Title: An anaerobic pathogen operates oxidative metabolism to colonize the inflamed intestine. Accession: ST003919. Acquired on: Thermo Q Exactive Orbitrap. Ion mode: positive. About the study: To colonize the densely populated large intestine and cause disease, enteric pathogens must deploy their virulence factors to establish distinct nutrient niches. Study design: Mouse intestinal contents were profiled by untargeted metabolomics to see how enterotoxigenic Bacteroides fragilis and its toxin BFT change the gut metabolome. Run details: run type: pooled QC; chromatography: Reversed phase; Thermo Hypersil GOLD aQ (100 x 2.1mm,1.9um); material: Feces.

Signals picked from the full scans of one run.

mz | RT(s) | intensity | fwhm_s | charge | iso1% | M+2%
325.1395 | 258 | 2.2e6 | 6 | - | - | -
204.1366 | 258 | 1.4e6 | 5 | - | - | -
230.6604 | 258 | 4.7e5 | 9 | - | - | -
313.1217 | 258 | 4.3e5 | 5 | - | - | -
102.0915 | 259 | 1.1e6 | 8 | - | - | -
367.1501 | 259 | 6.9e5 | 11 | 1 | 19 | -
74.0964 | 259 | 4.1e5 | 14 | - | - | -
246.1452 | 259 | 4.1e5 | 8 | - | - | -
387.7034 | 261 | 6.7e5 | 6 | 2 | 33 | -
391.2074 | 261 | 4.6e5 | 8 | - | - | -
290.1712 | 261 | 3.8e5 | 6 | - | - | -
270.1926 | 262 | 2.3e6 | 6 | - | - | -
206.0450 | 262 | 1.3e6 | 5 | - | - | -
304.1505 | 264 | 2.5e6 | 6 | 1 | 10 | -
118.0862 | 264 | 1.8e6 | 11 | - | - | -
345.2133 | 264 | 1.1e6 | 6 | 1 | 16 | -
533.2916 | 264 | 8.5e5 | 6 | - | - | -
135.1017 | 264 | 8.2e5 | 5 | - | - | -
304.1769 | 264 | 6.0e5 | 5 | - | - | -
271.5045 | 264 | 5.5e5 | 5 | - | - | -
406.7532 | 264 | 5.2e5 | 5 | - | - | -
280.1657 | 265 | 5.5e5 | 8 | - | - | -
275.1238 | 265 | 5.2e5 | 6 | - | - | -
253.1184 | 267 | 2.3e6 | 6 | - | - | -
302.2076 | 267 | 4.8e5 | 6 | - | - | -
106.0863 | 267 | 4.5e5 | 19 | - | - | -
407.1926 | 268 | 9.8e5 | 6 | - | - | -
317.1821 | 268 | 9.0e5 | 6 | - | - | -
340.1253 | 268 | 5.7e5 | 4 | - | - | -
466.2298 | 268 | 4.2e5 | 6 | - | - | -
359.2290 | 268 | 3.7e5 | 6 | - | - | -
362.2073 | 268 | 3.4e5 | 6 | - | - | -
390.2034 | 270 | 1.7e6 | 6 | - | - | -
267.1704 | 270 | 1.7e6 | 6 | - | - | -
337.1981 | 270 | 1.4e6 | 8 | - | - | -
271.1766 | 270 | 8.3e5 | 4 | - | - | -
331.1975 | 270 | 8.2e5 | 6 | - | - | -
344.1453 | 270 | 8.0e5 | 6 | - | - | -
307.0959 | 270 | 6.1e5 | 6 | - | - | -
274.1763 | 270 | 6.0e5 | 4 | - | - | -
260.1605 | 270 | 3.7e5 | 9 | - | - | -
280.1292 | 271 | 1.7e6 | 6 | - | - | -
304.1867 | 273 | 1.5e6 | 4 | - | - | -
226.0711 | 273 | 1.1e6 | 4 | - | - | -
151.0391 | 273 | 7.1e5 | 4 | - | - | -
290.1712 | 273 | 6.0e5 | 6 | - | - | -
396.1404 | 273 | 5.3e5 | 4 | - | - | -
218.1395 | 273 | 5.2e5 | 6 | - | - | -
143.1068 | 273 | 4.9e5 | 7 | - | - | -
89.5071 | 273 | 4.1e5 | 111 | - | - | -
412.2059 | 274 | 8.6e5 | 8 | - | - | -
409.1871 | 274 | 8.6e5 | 4 | 1 | 32 | -
318.1660 | 274 | 6.4e5 | 10 | - | - | -
181.0496 | 274 | 5.7e5 | 4 | - | - | -
256.1755 | 276 | 2.6e6 | 6 | - | - | -
118.0862 | 276 | 2.0e6 | 21 | - | - | -
302.2075 | 276 | 1.0e6 | 6 | - | - | -
384.1766 | 276 | 8.7e5 | 4 | - | - | -
408.1137 | 276 | 5.6e5 | 6 | - | - | -
389.2032 | 276 | 5.6e5 | 9 | - | - | -
413.2396 | 276 | 3.4e5 | 22 | 1 | 20 | -
375.1874 | 277 | 1.5e6 | 5 | - | - | -
295.1653 | 277 | 1.3e6 | 5 | - | - | -
294.1449 | 277 | 7.3e5 | 9 | - | - | -
229.1185 | 277 | 6.9e5 | 6 | - | - | -
305.1653 | 277 | 5.3e5 | 4 | - | - | -
204.0868 | 277 | 4.2e5 | 4 | - | - | -
498.3399 | 278 | 2.1e6 | 6 | 1 | 23 | -
456.7428 | 278 | 1.8e6 | 4 | 2 | 49 | -
286.1398 | 278 | 1.0e6 | 6 | - | - | -
255.1340 | 278 | 9.7e5 | 6 | - | - | -
338.1710 | 278 | 3.9e5 | 6 | - | - | -
304.1504 | 280 | 2.3e6 | 6 | 1 | 14 | -
366.1773 | 280 | 1.2e6 | 6 | - | - | -
467.2503 | 280 | 8.1e5 | 5 | - | - | -
106.0863 | 280 | 4.8e5 | 24 | - | - | -
347.1921 | 280 | 3.7e5 | 6 | - | - | -
331.1975 | 280 | 3.5e5 | 10 | - | - | -
301.1031 | 280 | 3.5e5 | 6 | - | - | -
605.2779 | 281 | 4.3e5 | 5 | - | - | -
291.1552 | 281 | 3.6e5 | 6 | - | - | -
248.0918 | 283 | 2.1e6 | 6 | 1 | 13 | -
225.1235 | 283 | 7.6e5 | 6 | - | - | -
415.2239 | 283 | 6.2e5 | 6 | - | - | -
348.1557 | 283 | 5.2e5 | 6 | - | - | -
325.1507 | 283 | 5.2e5 | 6 | - | - | -
616.2761 | 283 | 3.4e5 | 6 | - | - | -
387.2965 | 284 | 1.9e6 | 6 | - | - | -
316.1927 | 284 | 1.1e6 | 5 | - | - | -
348.1765 | 284 | 7.2e5 | 6 | 1 | 12 | -
274.1762 | 284 | 5.9e5 | 6 | - | - | -
224.0919 | 284 | 4.1e5 | 6 | - | - | -
376.1716 | 286 | 9.5e5 | 8 | 1 | 19 | -
147.0442 | 286 | 8.9e5 | 6 | - | - | -
263.1027 | 286 | 6.3e5 | 6 | - | - | -
330.2022 | 286 | 3.5e5 | 7 | - | - | -
288.1918 | 287 | 1.3e6 | 6 | - | - | -
314.1949 | 287 | 7.9e5 | 7 | - | - | -
417.1982 | 287 | 7.9e5 | 9 | 1 | 21 | -
290.1711 | 287 | 4.1e5 | 6 | - | - | -
